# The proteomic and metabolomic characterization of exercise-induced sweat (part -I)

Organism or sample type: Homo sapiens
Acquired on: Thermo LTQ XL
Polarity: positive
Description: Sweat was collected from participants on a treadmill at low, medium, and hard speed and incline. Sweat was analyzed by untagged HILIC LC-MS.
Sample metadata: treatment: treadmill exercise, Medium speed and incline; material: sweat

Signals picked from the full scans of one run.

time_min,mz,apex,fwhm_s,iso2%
0.06,217.105,1.5e5,3,-
0.14,87.091,1.6e5,5,-
0.17,195.122,1.5e5,7,-
0.28,195.123,1.4e5,5,-
0.35,217.105,1.6e5,3,-
0.42,74.060,1.5e5,19,-
0.45,124.087,1.5e5,9,-
0.55,444.297,1.4e5,1,-
0.56,372.241,9.7e5,2,-
0.56,416.267,8.3e5,2,-
0.56,328.215,8.1e5,2,-
0.56,284.189,4.6e5,2,-
0.56,292.284,3.7e5,2,-
0.56,366.322,2.1e5,1,-
0.56,464.431,1.7e5,1,-
0.56,336.311,3.4e5,2,-
0.56,380.337,3.3e5,1,-
0.56,460.293,7.0e5,1,-
0.56,424.363,2.9e5,1,-
0.57,322.295,2.8e5,1,-
0.57,504.319,2.4e5,1,-
0.57,350.325,1.6e5,2,-
0.57,186.867,1.6e5,1,-
0.57,163.133,2.6e5,3,-
0.57,468.389,1.9e5,1,-
0.58,382.280,8.8e5,1,-
0.58,338.254,7.4e5,1,-
0.58,426.306,6.0e5,2,-
0.58,500.379,2.6e5,2,-
0.58,321.226,2.4e5,1,-
0.58,470.332,6.0e5,2,-
0.58,498.365,1.6e5,1,-
0.58,442.338,1.4e5,1,-
0.59,514.357,6.1e5,2,-
0.59,207.159,4.6e5,2,-
0.59,224.186,2.4e5,2,-
0.60,238.120,5.5e5,1,-
0.60,273.166,1.8e5,1,-
0.61,251.185,4.8e5,2,-
0.63,358.243,1.7e5,2,-
0.63,64.016,2.4e6,3,-
0.65,277.105,5.0e5,1,-
0.65,328.233,4.2e5,4,-
0.65,393.209,3.8e5,1,-
0.65,437.234,3.8e5,1,-
0.65,481.260,2.6e5,1,-
0.65,453.208,2.3e5,1,-
0.65,497.236,2.1e5,1,-
0.65,300.202,8.8e6,1,-
0.65,388.253,5.8e6,1,-
0.65,344.227,5.5e6,1,-
0.65,432.280,5.1e6,1,-
0.65,284.331,4.8e6,1,-
0.65,476.305,4.0e6,1,-
0.65,283.175,2.7e6,1,-
0.65,520.332,2.4e6,1,-
0.65,305.157,1.4e6,1,-
0.65,368.425,1.2e6,1,-
0.65,445.287,7.4e5,1,-
0.65,467.300,6.8e5,1,-
0.65,423.274,6.7e5,1,-
0.65,327.201,6.0e5,1,-
0.65,489.315,4.7e5,1,-
0.65,312.362,4.5e5,1,-
0.65,340.394,4.0e5,1,-
0.65,321.131,3.1e5,1,-
0.65,332.332,2.9e5,1,-
0.65,349.183,2.9e5,1,-
0.65,360.360,2.5e5,1,-
0.65,270.191,1.8e5,1,-
0.66,256.175,6.8e6,1,-
0.66,239.149,6.8e6,1,-
0.66,195.123,6.4e6,3,-
0.66,261.131,3.4e6,1,-
0.66,284.207,1.3e6,4,-
0.66,144.982,1.1e6,1,-
0.66,402.358,7.4e5,1,-
0.66,430.388,6.5e5,1,-
0.66,146.980,4.2e5,1,-
0.66,511.327,2.6e5,1,-
0.66,212.149,2.4e6,3,-
0.66,217.104,2.4e6,2,-
0.66,428.372,5.7e5,1,-
0.66,401.261,2.2e5,2,-
0.67,130.159,1.4e6,1,-
0.67,240.180,8.1e5,4,-
0.67,185.128,1.8e5,3,-
0.68,285.210,1.8e5,3,-
0.69,213.153,1.4e5,1,-
0.69,107.967,1.8e5,2,-
0.69,186.850,1.5e5,1,-
0.69,116.070,1.5e5,1,-
0.70,186.877,1.6e5,2,-
0.70,74.060,1.4e5,3,-
0.72,186.882,1.8e5,2,-
0.73,79.021,1.6e5,3,-
0.74,247.115,2.2e5,4,-
0.75,300.203,1.5e5,2,-
0.77,146.980,1.8e5,3,-
0.78,144.982,2.9e5,5,-
0.78,121.039,8.7e5,3,-
0.78,139.050,1.0e7,3,-
0.78,74.060,1.6e5,7,-
0.79,161.032,1.8e5,3,-
0.83,186.871,1.6e5,1,-
0.83,402.357,1.5e5,1,-
0.87,427.160,2.1e5,5,-
0.87,64.016,1.5e7,5,-
0.87,105.042,2.7e6,5,-
0.87,79.990,1.5e6,6,-
0.88,83.021,1.8e5,3,-
0.88,121.072,3.0e5,3,-
0.88,78.066,4.4e5,5,-
0.89,65.019,3.4e5,5,-
0.90,61.039,7.3e6,4,-
0.90,409.151,2.4e5,7,-
0.91,105.066,2.3e5,3,-
0.92,102.066,2.6e5,4,-
0.96,87.091,1.5e5,4,-
1.03,102.127,3.5e5,6,-
1.05,217.104,3.3e5,2,-
1.08,235.119,7.2e5,5,-
1.10,139.050,2.5e7,4,-
1.11,217.104,1.4e5,1,-
1.13,178.143,5.7e5,2,-
1.13,136.048,1.5e5,2,-
1.13,128.106,1.4e5,2,-
1.14,186.874,1.7e5,3,-
1.15,114.066,1.6e6,3,-
1.15,227.125,3.3e5,2,-
1.15,116.070,2.3e5,9,-
1.15,88.075,2.8e5,5,-
1.16,345.275,1.9e5,4,-
1.16,87.091,1.6e5,8,-
1.17,90.055,2.2e5,7,-
1.17,118.086,4.0e5,7,-
1.20,132.138,1.8e5,3,-
1.22,74.096,2.2e6,4,-
1.29,104.107,1.3e7,2,-
1.35,287.045,1.8e5,2,-
1.37,301.284,5.1e5,4,-
1.38,285.047,2.9e5,7,-
1.38,150.112,6.4e5,2,-
1.39,179.040,5.7e5,4,-
1.39,177.043,5.5e5,9,-
1.39,287.044,1.7e5,4,-
1.40,181.037,2.1e5,6,-
1.42,164.128,6.7e5,2,-
1.43,72.080,1.9e5,3,-
1.43,90.091,5.7e6,3,-
1.48,104.107,3.4e5,5,-
1.49,186.874,1.5e5,1,-
1.54,217.104,2.6e5,5,-
1.55,88.075,2.9e5,13,-
1.64,74.060,1.6e5,18,-
1.66,186.868,1.6e5,3,-
1.68,87.091,1.4e5,10,-
1.71,104.107,1.4e5,5,-
1.75,186.865,1.7e5,3,-
1.75,186.884,1.4e5,2,-
1.76,217.105,2.7e5,3,-
1.84,87.092,1.5e5,5,-
2.00,217.104,2.0e5,7,-
2.08,186.877,1.8e5,2,-
2.08,231.170,3.7e5,7,-
2.11,116.070,1.7e5,36,-
2.16,106.086,8.6e5,12,-
2.16,217.104,2.1e5,5,-
2.16,186.870,1.4e5,2,-
2.21,87.092,1.5e5,7,-
2.25,126.022,3.1e5,4,-
2.25,143.048,1.6e5,4,-
2.29,74.060,1.5e5,16,-
2.32,87.091,1.5e5,7,-
2.32,217.104,3.0e5,1,-
2.39,74.096,1.7e6,81,-
2.40,186.867,1.4e5,1,-
2.42,87.091,1.4e5,4,-
2.44,100.112,4.5e5,135,-
2.53,124.087,1.4e5,3,-
2.53,217.104,1.6e5,3,-
2.53,182.160,1.9e5,9,-
2.55,61.039,1.6e5,5,-
2.60,74.060,1.9e5,7,-
2.62,115.086,3.2e6,11,-
2.62,70.065,1.4e5,1,-
2.64,186.881,1.5e5,3,-
2.65,116.089,1.8e5,11,-
2.65,409.152,1.7e5,1,-
2.65,186.869,1.5e5,1,-
2.70,139.050,1.5e5,7,-
2.71,186.875,1.4e5,1,-
2.77,74.060,1.6e5,14,-
2.80,118.086,5.4e5,7,-
2.84,138.116,5.7e5,17,-
2.85,139.119,1.3e7,18,-
2.85,132.102,5.2e6,18,-
2.85,176.113,1.0e7,9,-
2.85,166.086,2.2e6,8,-
2.85,120.080,1.4e5,6,-
